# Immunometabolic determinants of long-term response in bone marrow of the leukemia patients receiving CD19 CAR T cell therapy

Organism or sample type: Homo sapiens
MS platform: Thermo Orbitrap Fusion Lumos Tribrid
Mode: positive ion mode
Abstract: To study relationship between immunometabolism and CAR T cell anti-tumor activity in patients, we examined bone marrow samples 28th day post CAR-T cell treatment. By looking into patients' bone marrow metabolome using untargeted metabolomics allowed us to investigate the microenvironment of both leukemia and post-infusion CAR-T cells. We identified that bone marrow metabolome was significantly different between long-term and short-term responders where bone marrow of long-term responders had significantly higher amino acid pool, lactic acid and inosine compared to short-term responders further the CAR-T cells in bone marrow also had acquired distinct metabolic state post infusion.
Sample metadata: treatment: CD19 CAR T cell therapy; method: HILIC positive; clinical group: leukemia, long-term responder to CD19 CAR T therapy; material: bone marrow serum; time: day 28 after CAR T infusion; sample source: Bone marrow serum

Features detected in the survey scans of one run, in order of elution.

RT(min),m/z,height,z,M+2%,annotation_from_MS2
7.40,333.992,2.7e6,-,-,
7.41,251.989,2.2e6,-,-,
7.43,225.035,6.5e6,1,-,
7.43,285.056,2.1e6,-,-,
7.48,174.014,6.3e6,1,-,
7.48,338.020,5.0e6,1,19,
7.48,256.017,4.1e6,1,-,
7.48,420.023,2.7e6,1,23,
7.49,435.013,9.6e6,1,29,
7.49,599.019,2.1e6,1,-,
7.50,271.008,2.7e7,1,1,
7.50,353.011,1.6e7,1,-,
7.50,249.026,2.6e6,-,-,
7.51,167.023,5.0e7,1,-,
7.51,189.005,4.0e7,1,1,
7.51,333.039,1.7e7,1,-,
7.51,355.020,1.4e7,1,-,
7.51,311.057,1.1e7,1,-,
7.51,499.054,2.8e6,-,-,
7.51,521.036,2.5e6,-,-,
7.52,80.131,2.0e6,-,-,
7.53,126.136,3.0e6,-,-,
7.54,433.005,5.0e7,1,-,
7.54,515.007,2.2e7,1,-,
7.54,597.011,6.7e6,-,-,
7.54,679.013,2.5e6,1,-,
7.54,334.107,2.4e6,-,-,
7.59,312.041,4.2e6,1,12,
7.59,148.035,4.0e6,1,-,
7.61,167.023,2.0e7,1,-,
7.61,189.005,1.7e7,1,-,
7.61,271.008,1.1e7,1,1,
7.61,333.039,7.5e6,-,-,
7.61,355.020,6.5e6,1,-,
7.61,353.011,5.9e6,1,-,
7.61,311.057,4.9e6,-,-,
7.65,267.089,4.4e6,1,4,
7.69,201.984,3.1e6,-,-,C3H8NO5S2+
7.72,117.066,2.8e6,1,-,C4H9N2O2+
7.96,184.094,3.0e7,1,-,
7.96,144.102,7.7e6,1,-,
7.97,134.019,8.4e6,1,-,
7.98,162.113,5.9e8,1,-,C7H16NO3+
7.98,102.091,2.1e6,1,-,
7.98,163.109,2.0e6,-,-,
7.99,132.066,4.7e6,1,-,
8.01,90.055,1.6e7,1,-,
8.04,132.077,7.2e7,1,-,Creatine; C4H9N3O2 [M+H]+
8.04,154.059,1.1e7,1,-,
8.04,136.048,5.7e6,1,-,
8.04,176.041,4.9e6,1,-,
8.04,188.103,3.3e6,1,-,C7H14N3O3+
8.08,104.992,5.2e6,1,-,
8.08,186.995,3.6e6,-,-,
8.09,268.999,2.1e6,1,-,
8.17,175.108,3.0e6,1,-,
8.18,118.061,4.3e6,1,4,C3H8N3O2+
8.18,197.090,3.6e6,1,-,
8.18,229.155,1.9e6,1,-,C11H21N2O3+
8.19,164.029,6.3e6,1,1,
8.19,305.070,2.1e6,1,-,
8.20,120.066,1.1e7,1,-,C4H10NO3+
8.20,74.060,2.3e6,1,-,
8.22,129.066,6.8e7,1,-,C5H9N2O2+
8.22,83.060,7.6e6,1,-,C4H7N2+
8.22,173.030,5.8e6,1,-,
8.22,130.069,3.8e6,1,-,
8.22,151.048,3.2e6,1,-,C5H8N2NaO2+
8.22,407.165,3.2e6,1,-,
8.22,102.055,2.4e6,-,-,C4H8NO2+
8.24,160.133,1.6e7,1,-,C8H18NO2+
8.31,148.043,5.9e6,1,4,C5H10NO2S+
8.31,203.053,2.2e6,-,-,
8.34,146.118,2.2e7,1,-,
8.44,281.113,2.0e6,1,-,Asp-Phe; C13H16N2O5 [M+H]+
8.47,84.044,6.4e6,-,-,C4H6NO+
8.48,280.092,4.0e7,1,1,
8.48,197.103,1.2e7,1,-,C8H13N4O2+
8.48,448.143,2.1e6,-,-,
8.49,258.110,1.4e8,1,1,C8H21NO6P+
8.49,131.053,1.1e7,1,-,
8.49,104.107,3.0e6,-,-,
8.50,147.076,3.0e8,1,1,
8.50,130.050,1.9e8,1,1,C5H8NO3+
8.50,84.044,4.4e7,1,-,C4H6NO+
8.50,148.080,1.6e7,1,-,
8.50,101.071,3.9e6,1,-,C4H9N2O+
8.52,169.058,2.5e7,1,-,C5H10N2NaO3+
8.52,151.048,2.6e6,-,-,
8.53,152.032,2.0e6,1,-,C5H7NNaO3+
8.54,191.040,7.6e6,1,-,
8.54,359.091,3.0e6,1,-,
8.57,106.050,7.6e6,1,-,SERINE; C3H7NO3 [M+H]+
8.63,133.061,2.0e7,1,1,
8.63,155.043,5.9e6,1,-,
8.63,177.025,4.7e6,1,-,
8.64,365.105,2.9e6,1,-,
8.64,229.118,2.1e6,1,-,
8.68,198.085,4.6e7,1,1,
8.68,176.103,3.4e7,1,1,Citrulline; C6H13N3O3 [M+H]+
